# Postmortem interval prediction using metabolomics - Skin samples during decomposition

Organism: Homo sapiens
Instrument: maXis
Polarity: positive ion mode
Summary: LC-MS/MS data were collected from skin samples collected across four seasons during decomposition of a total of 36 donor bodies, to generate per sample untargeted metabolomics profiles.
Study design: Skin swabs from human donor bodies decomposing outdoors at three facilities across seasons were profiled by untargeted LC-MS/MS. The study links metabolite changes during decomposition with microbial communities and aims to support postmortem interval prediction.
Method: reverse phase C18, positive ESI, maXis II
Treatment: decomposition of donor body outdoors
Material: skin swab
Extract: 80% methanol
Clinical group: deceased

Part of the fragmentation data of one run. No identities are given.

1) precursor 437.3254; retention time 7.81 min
strong (>30%): 437.3190
medium (5-30%): 159.1131 161.1227 162.1303 176.1615 180.9977 189.1574 199.1625 233.2192 235.1689 275.1690 294.2715 309.2753 311.2690 312.2646 365.2919 375.2837 400.3253 401.3352 417.3313 421.3586 435.3580

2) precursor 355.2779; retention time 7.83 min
strong (>30%): 355.2823
medium (5-30%): 97.0610 107.0819 111.1096 117.0558 123.1190 130.0479 156.1855 173.0901 181.2108 183.1667 190.9819 222.0547 253.2901 280.1382 296.1497 297.2822 331.2974 333.2832 333.3039 349.2288 353.2563

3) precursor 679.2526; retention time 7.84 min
strong (>30%): 337.1014 365.1404
medium (5-30%): 199.1362 233.0746 338.1074 339.0995 363.0887 365.0014 365.0651 366.1407 411.1996 503.2327 541.3670 621.3199 676.4254 677.4697
weak (<5%): 215.1542 216.1191 259.0269 323.1815 377.3172 631.5058

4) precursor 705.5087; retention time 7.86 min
strong (>30%): 365.1322 705.5018
medium (5-30%): 113.1337 127.1452 173.0729 195.1376 256.2068 326.1942 337.1003 365.0560 366.0031 366.1435 384.3922 409.0941 540.4557 541.4504 542.3531 542.4123 542.4578 702.4807 703.4381 703.5306

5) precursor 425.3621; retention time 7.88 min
strong (>30%): 175.1427 203.1800 221.1656 233.1855 391.3139 407.3494 423.2287 423.3228 425.3610
medium (5-30%): 111.0808 189.1588 195.1050 209.1128 216.7642 221.1407 237.0509 243.2094 246.1925 247.1355 271.2412 291.2658 409.3453

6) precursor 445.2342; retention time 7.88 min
strong (>30%): 443.3299 445.2377
medium (5-30%): 95.0517 106.0302 109.0996 163.0753 175.1476 187.1286 190.1730 200.1123 207.2139 227.1248 251.2020 271.1780 312.1995 329.2446 337.2987 345.1799 350.2484 425.3609 427.3513 429.2733

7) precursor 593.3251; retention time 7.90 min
strong (>30%): 593.3267
medium (5-30%): 101.0577 125.0938 134.0926 171.1052 185.1287 195.1494 200.1352 216.1747 233.2221 262.1858 280.2341 295.2268 314.3095 419.3535 430.3537 519.2642 537.2391 538.2453 577.4755 591.3168 591.4261

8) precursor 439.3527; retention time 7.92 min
strong (>30%): 191.1707 199.1594 201.0852 219.2128 244.1810 340.2722 341.2646 343.2750 421.3566 437.2915 437.3459
medium (5-30%): 123.1148 137.1334 143.1420 167.1024 205.1916 229.1577 232.1692 243.2133 255.2151 268.1189 421.2680

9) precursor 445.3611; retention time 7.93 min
strong (>30%): 443.3351 445.3600
medium (5-30%): 159.1106 169.1053 173.0761 175.1088 189.1461 193.1675 202.9821 227.1827 259.1656 269.1891 339.3054 343.2614 353.3283 381.3538 385.3390 409.3467 425.3710 426.3515 427.3700 428.3649

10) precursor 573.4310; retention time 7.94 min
strong (>30%): 573.4297
medium (5-30%): 133.0934 337.0992 365.1329
weak (<5%): 102.0473 111.0701 159.1041 161.1174 241.1759 251.1640 263.1374 267.1231 291.0278 293.2068 365.0709 367.1483 375.1951 395.2932 398.3457 443.2347 493.3901 570.3740

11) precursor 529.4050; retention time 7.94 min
strong (>30%): 529.4072
medium (5-30%): 329.2448 467.3376
weak (<5%): 93.0743 151.1021 169.0866 173.0837 175.1462 187.1524 194.0887 241.1893 243.1882 269.1463 273.1729 285.1613 294.2018 305.1426 353.2846 407.3351 407.3882 513.4116 527.3812

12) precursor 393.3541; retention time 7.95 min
strong (>30%): 81.0734 95.0665 139.1582 145.1009 148.1206 157.0669 157.0991 159.1185 173.1239 200.1535 211.1032 227.1067 232.2198 240.0917 247.2307 263.2362 265.1854 276.2778 287.2548 295.2419 377.3430 391.2291

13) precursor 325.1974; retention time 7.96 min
strong (>30%): 325.1949
medium (5-30%): 171.1261 323.2312 323.2852
weak (<5%): 108.0900 171.1089 175.1463 223.2029 241.2161 247.2341 265.2111 265.2604 268.1149 269.0445 283.2354 283.2608 289.2979

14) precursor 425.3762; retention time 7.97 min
strong (>30%): 95.0877 97.0960 135.0898 177.1626 187.1496 191.1735 205.1879 229.1848 243.2110 279.2607 407.3637 423.3519
medium (5-30%): 109.1026 139.1395 162.9755 221.9251 241.1651 275.2596 281.2159 340.9839 409.0572 409.3419

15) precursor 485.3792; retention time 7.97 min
strong (>30%): 485.3766
weak (<5%): 183.1429 188.0890 214.0909 217.1756 225.2260 227.1428 263.1681 271.2626 287.1808 325.1828 327.3041 330.2449 340.2810 345.2920 376.2790 422.3909 424.3525 431.4015 442.3452 445.3223 483.3546

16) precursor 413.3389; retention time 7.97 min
strong (>30%): 149.1286 393.3501 395.3683 411.3474 413.3343
medium (5-30%): 107.0740 139.1470 157.1051 159.1068 177.1726 188.1577 211.1604 213.1680 232.1816 265.2473 267.2245 275.2881 282.2263 299.1689 393.3087 394.3452 411.2627

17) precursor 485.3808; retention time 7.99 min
strong (>30%): 485.3822
medium (5-30%): 427.3753 465.3914 483.3331 483.3890
weak (<5%): 76.0371 99.0752 151.1497 215.1323 227.1264 233.1051 299.0736 357.1942 418.2297 443.2873 469.3636 478.5681 480.9131 482.4081 483.2722

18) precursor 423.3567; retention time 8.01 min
strong (>30%): 423.3597
medium (5-30%): 110.1026 163.1523 173.1270 175.1412 180.9830 189.1402 189.1675 191.1719 195.1234 203.1807 230.1797 231.1729 237.0577 245.2177 296.1828 296.2385 385.2833 395.2913 405.3535 406.3212 407.3701

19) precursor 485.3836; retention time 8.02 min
strong (>30%): 483.3250 483.3516 485.3846
medium (5-30%): 93.0718 201.1283 203.1373 215.0098 227.1251 239.2232 257.2513 275.2776 302.9874 344.7997 351.2948 401.2060 441.3045 442.3239 445.2936 449.4004 465.3533 466.3526 468.4052

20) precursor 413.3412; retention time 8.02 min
strong (>30%): 109.1009 157.0336 179.0727 192.1454 240.1954 255.1740 273.1894 277.2162 284.2457 377.3158 379.2430 393.3498 394.3894 395.3672 411.2031 411.3167 411.3435
medium (5-30%): 151.1351 179.1881 277.2448 293.2352 312.2711

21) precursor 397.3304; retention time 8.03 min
strong (>30%): 397.3264
medium (5-30%): 81.0704 95.0541 109.0658 118.0572 138.1156 145.0843 169.1198 175.1470 185.1318 187.1577 192.9273 201.1129 203.1573 263.1853 307.2737 338.1154 341.2848 382.3273 395.3322 395.3645 395.4150

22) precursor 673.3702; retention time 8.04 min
strong (>30%): 407.2084 673.3671
medium (5-30%): 172.1098 239.0955 240.9994 275.0289 281.0459 282.1810 287.1981 305.1726 337.1047 341.1323 387.1056 401.1020 459.3069 460.2999 617.2865 618.2786 619.4634 669.8729 669.9650 671.4587

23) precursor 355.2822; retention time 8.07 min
strong (>30%): 243.2054 355.2786
medium (5-30%): 100.0805 145.1050 156.1176 191.1413 222.0493 252.2394 279.0573 279.2164 282.2639 284.2610 331.2901 332.2867 351.3139 353.1921 353.2738 353.3213

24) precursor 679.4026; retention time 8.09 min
strong (>30%): 365.1437 679.4099
medium (5-30%): 99.0678 101.0976 117.0894 159.0825 175.1333 183.0309 183.0964 193.1022 205.1501 229.0419 233.1753 234.1808 257.0475 261.0988 273.2036 337.1032 365.1039 366.1328 533.3307 648.4272

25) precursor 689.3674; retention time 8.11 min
strong (>30%): 480.2415 689.3603
medium (5-30%): 99.0653 117.0690 117.0954 175.1345 197.0108 197.1926 215.1384 233.0978 233.1828 331.1816 389.2564 424.2034 447.2959 479.2513 497.2702 545.3074 633.3080 679.4523 686.4723 687.4589

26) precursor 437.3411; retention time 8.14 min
strong (>30%): 437.3383
medium (5-30%): 107.0793 149.1345 171.1236 175.1545 183.1408 191.1786 221.1584 238.1706 246.1369 292.1490 378.3240 419.3526 421.3572 435.3224
weak (<5%): 109.0977 119.0777 213.1244 249.1505 287.2332 287.2566 435.2503

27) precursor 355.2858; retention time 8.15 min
strong (>30%): 79.0139 101.0619 164.1581 241.1653 280.2392 281.1206 298.2992 313.2775 317.3300 331.2014 331.3131
medium (5-30%): 179.1379 258.1889 333.0915 351.8549 353.2841

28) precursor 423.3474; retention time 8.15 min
strong (>30%): 180.9887 189.1634 231.2088 245.2313 407.3568 421.3480 423.3452
medium (5-30%): 95.0840 109.0980 153.0934 173.1338 179.1821 189.1300 191.1495 191.1850 205.1972 207.1780 215.1765 229.1929 257.2038 271.2309 352.2616

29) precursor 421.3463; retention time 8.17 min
strong (>30%): 421.3452
medium (5-30%): 123.0904 165.0939 168.0889 173.1249 177.1375 179.1787 180.9854 189.1135 191.1841 215.1752 229.1771 229.1931 243.1960 257.2232 269.2060 270.1968 271.1482 293.1195 352.2799 377.2124 383.1757

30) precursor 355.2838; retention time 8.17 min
strong (>30%): 111.1181 140.1094 153.0737 165.0975 211.1881 227.1716 237.2259 241.2132 245.1891 313.2659 331.2118 331.3007 332.2749 335.2987 337.3522 349.3157
medium (5-30%): 175.0082 213.1580 233.2253 280.2367

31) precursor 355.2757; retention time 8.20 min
strong (>30%): 95.0898 108.0840 222.0501 233.0804 233.2332 253.1609 284.2435 313.3021 331.2932 332.3061 337.2748 337.3397 353.2290 353.2711 353.3158
medium (5-30%): 332.6718

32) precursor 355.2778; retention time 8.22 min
strong (>30%): 355.2819
medium (5-30%): 95.0810 97.0221 131.0927 140.1532 157.0827 228.1843 251.2596 309.2668 309.3169 313.3054 331.2982 338.2681 353.3019

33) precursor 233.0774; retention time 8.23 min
strong (>30%): 205.1599 215.1788

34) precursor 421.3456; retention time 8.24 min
strong (>30%): 162.9034 175.1298 180.9410 180.9805 241.2067 303.1361 324.2737 328.2753 401.3477 405.3431 419.3496
medium (5-30%): 106.9955 161.1154 183.1142 199.1286 233.1321 245.1842 245.2238 270.2173 367.1819 402.2777 405.2897

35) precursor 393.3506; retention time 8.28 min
strong (>30%): 81.0743 85.0631 97.0940 120.0876 139.1512 149.0269 157.0906 159.0663 159.1169 166.9687 199.1404 202.1439 211.1400 215.1760 216.1856 253.1871 295.2401 309.2519 377.3159 391.2236 391.2787 391.3123

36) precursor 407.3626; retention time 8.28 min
strong (>30%): 109.0981 149.1319 175.1341 203.1819 223.1949 334.1953 389.3296 407.3680
medium (5-30%): 161.1342 164.1552 171.0841 177.0979 177.1637 187.1394 201.1728 223.1488 243.2153 255.2336 277.1968 294.1991 321.3047 392.2758

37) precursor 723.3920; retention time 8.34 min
strong (>30%): 723.3918
medium (5-30%): 101.0596 337.0915 389.2358 415.3365 425.2877 563.3369 611.2245 621.4128 667.3323 721.5350
weak (<5%): 117.0935 310.2350 331.2162 388.2422 447.2966 493.2325 505.3217 537.1933 538.1747 611.2735 718.0703

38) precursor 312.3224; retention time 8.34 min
strong (>30%): 312.3225
medium (5-30%): 95.0845 111.1188 135.0704 149.0568 149.1322 192.1642 231.1755 238.1579 275.1736 275.2687 294.2821
weak (<5%): 113.0996 293.2888

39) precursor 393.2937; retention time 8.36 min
strong (>30%): 149.0246 393.2959
medium (5-30%): 150.0210 167.0328
weak (<5%): 113.1241 131.0828 133.1037 139.0702 145.1030 148.9939 149.9915 151.1484 166.9946 199.0416 213.1459 215.0884 251.0319 281.1596 315.1682 339.2906 376.3607 391.2515

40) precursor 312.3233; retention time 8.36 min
strong (>30%): 312.3251
medium (5-30%): 149.0548 310.2420
weak (<5%): 97.0612 115.8803 116.1047 191.0789 195.1623 293.1958

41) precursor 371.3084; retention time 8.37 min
strong (>30%): 101.0604 111.0435 129.0538 147.0647 241.1757
medium (5-30%): 111.0215 113.1265 129.0276 130.0432 148.0418 148.0711 149.0625 233.0923 242.1848 259.1776 259.2069 265.2471 313.2521 351.3071 351.3258
weak (<5%): 317.2335 369.2870

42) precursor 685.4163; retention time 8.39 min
strong (>30%): 177.0148 179.0303 221.0103 223.0234 249.0025 251.0108 266.9862 295.0075 297.0227 313.0189 369.0597 369.0804 425.1444 426.1242 427.1679 481.2098 483.2271 611.3397
medium (5-30%): 267.0109 315.0393 537.2766 555.2925

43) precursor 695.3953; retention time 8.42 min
strong (>30%): 695.4005
medium (5-30%): 189.0914 209.0375 211.0885 263.0256 299.0186 333.0648 345.2384 379.3609 399.2763 423.3728 429.2042 459.2285 483.1715 483.3572 496.2531 505.4576 693.5183
weak (<5%): 101.0720 166.1179 279.1742 621.3364

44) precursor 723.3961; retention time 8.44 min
strong (>30%): 723.3944
medium (5-30%): 337.1111 499.1501 555.1951 611.2686 667.3275 668.3264
weak (<5%): 337.0420 337.1533 365.1530 421.2184 425.0748 443.0753 465.2143 481.1258 521.2794 522.2651 556.2222 557.2117 612.2704 721.3651 721.4136

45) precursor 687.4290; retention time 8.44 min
strong (>30%): 297.0226
medium (5-30%): 225.0406 249.0098 251.0174 267.0142 269.0315 279.0139 295.0118 298.0298 313.0167 315.0376 316.0363 369.0851 371.0854 427.1582 428.1620 483.2232 484.2331 611.3398 613.3488 613.3712 685.5336

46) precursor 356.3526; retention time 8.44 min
strong (>30%): 109.1021 153.0479 166.1671 173.1031 177.0753 203.9151 216.1313 222.0467 231.1686 313.2812 337.3347

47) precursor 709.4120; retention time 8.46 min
strong (>30%): 707.3870 709.4113
medium (5-30%): 161.1361 205.2048 263.2196 279.2211 299.2591 341.1788 365.0778 365.1298 366.1429 405.1100 521.3883 609.3461 651.3289 653.3325 664.3399 693.5120 705.3787 707.2498 707.5097 707.6270

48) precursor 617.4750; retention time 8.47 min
strong (>30%): 615.4620 617.4703
medium (5-30%): 99.0826 151.1425 180.1458 187.0899 207.1133 217.1934 257.2293 275.2062 277.1830 290.1516 291.1834 299.2218 315.0370 319.2177 359.2307 408.2889 614.4412 614.4874 615.3788 615.5786

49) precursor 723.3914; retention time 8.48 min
strong (>30%): 723.3917
medium (5-30%): 555.2148 667.3202
weak (<5%): 321.1682 323.1375 337.1651 363.1395 365.1087 409.1427 465.2014 500.1418 521.2653 537.1980 555.1584 611.2424 611.2797 612.2742 668.3022 668.3300 720.3994 721.3724 721.4318

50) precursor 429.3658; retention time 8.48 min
strong (>30%): 427.2920 427.3532
medium (5-30%): 149.0912 159.1030 159.1176 173.1360 177.0982 189.1568 197.1330 226.1746 230.1695 231.1749 243.1552 249.1496 253.1820 281.2270 303.3029 317.2886 384.3816 391.3284 393.3365 411.3650

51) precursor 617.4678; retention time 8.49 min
strong (>30%): 319.1827 319.2143 615.4434
medium (5-30%): 97.0662 183.1083 216.1734 249.0976 276.2117 299.2308 303.1530 317.2090 320.2286 321.2277 327.2261 335.2249 336.2051 339.2254 339.2531 387.2430 396.3370 411.3501 615.5185

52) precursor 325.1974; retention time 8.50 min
strong (>30%): 325.1942
medium (5-30%): 123.1067 205.1901 224.1987 243.2047 289.1841
weak (<5%): 269.1430 321.7352

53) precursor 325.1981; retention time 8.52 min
strong (>30%): 325.1991
medium (5-30%): 323.2020
weak (<5%): 156.9807 163.1021 177.1766 224.2037 253.1993 267.2768 269.1381

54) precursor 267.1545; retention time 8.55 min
strong (>30%): 267.1512
medium (5-30%): 209.1084 220.1666 249.1482

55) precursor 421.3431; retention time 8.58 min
strong (>30%): 421.3379
medium (5-30%): 109.1052 161.1330 163.1526 173.1256 177.1677 191.1754 192.1839 203.1692 217.1415 217.1935 219.1575 231.1655 231.2093 246.1931 265.1977 271.1855 297.2219 325.2924 327.2458 367.1901 419.3445

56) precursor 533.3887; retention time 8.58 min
strong (>30%): 531.4001 533.3850
medium (5-30%): 111.1112 157.1100 161.1343 178.1158 181.0082 189.0825 207.1026 273.1019 275.1284 277.2220 278.1796 295.2290 299.1673 313.2645 325.1901 377.2861 385.2477 402.3172 411.3650 531.3221

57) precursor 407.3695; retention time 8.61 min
strong (>30%): 407.3678
medium (5-30%): 97.1017 123.1138 139.1130 159.1128 161.1308 189.0765 189.1413 192.1609 203.1345 203.1736 214.1478 217.1910 249.1392 255.2144 256.2117 300.2813 331.3376 337.0544 347.3075 365.1423 405.3141

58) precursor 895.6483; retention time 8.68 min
strong (>30%): 597.3942 895.6457
medium (5-30%): 115.0798 143.1057 183.8120 199.0871 225.0162 233.0774 265.1747 325.1885 337.1068 377.2687 461.2973 471.3147 495.3980 597.3196 598.3973 627.4396 781.5109 781.5472 854.5463 861.5685

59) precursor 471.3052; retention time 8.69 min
strong (>30%): 471.3091
medium (5-30%): 97.1001 123.1125 212.1787 469.3584
weak (<5%): 137.0231 187.1637 192.1366 225.9747 229.2200 239.9005 269.2607 313.2094 323.2653 335.2357 373.8130 439.3444 452.4542 453.4706 454.4628 469.2776

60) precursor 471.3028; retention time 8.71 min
strong (>30%): 471.3063
medium (5-30%): 85.0620 95.0796 97.0999 189.1295 241.1972 265.2799 273.1702 282.2145 284.8111 295.2866 296.2498 297.2546 302.1973 307.3106 418.4133 425.3418 431.3958 436.4676 455.2730 469.2981 469.3639

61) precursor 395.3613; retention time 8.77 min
strong (>30%): 105.0736 107.0845 109.0587 127.0440 141.0520 149.1305 157.0949 159.1176 169.0892 173.1236 175.1211 185.1355 211.1028 225.0477 235.1687 273.0479 297.2009 373.3173 377.3159 393.2565 393.3057 393.3331

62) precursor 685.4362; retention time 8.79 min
strong (>30%): 685.4274
medium (5-30%): 111.0394 167.1071 177.1102 209.1458 267.0124 277.0910 299.0449 309.1846 328.2511 383.1181 384.2820 417.3076 443.2165 494.3607 517.3825 650.5943 665.4500 682.5458 683.3646 683.4593 683.5269

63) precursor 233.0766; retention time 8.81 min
strong (>30%): 233.0742
medium (5-30%): 145.0663 174.0907
weak (<5%): 117.1384
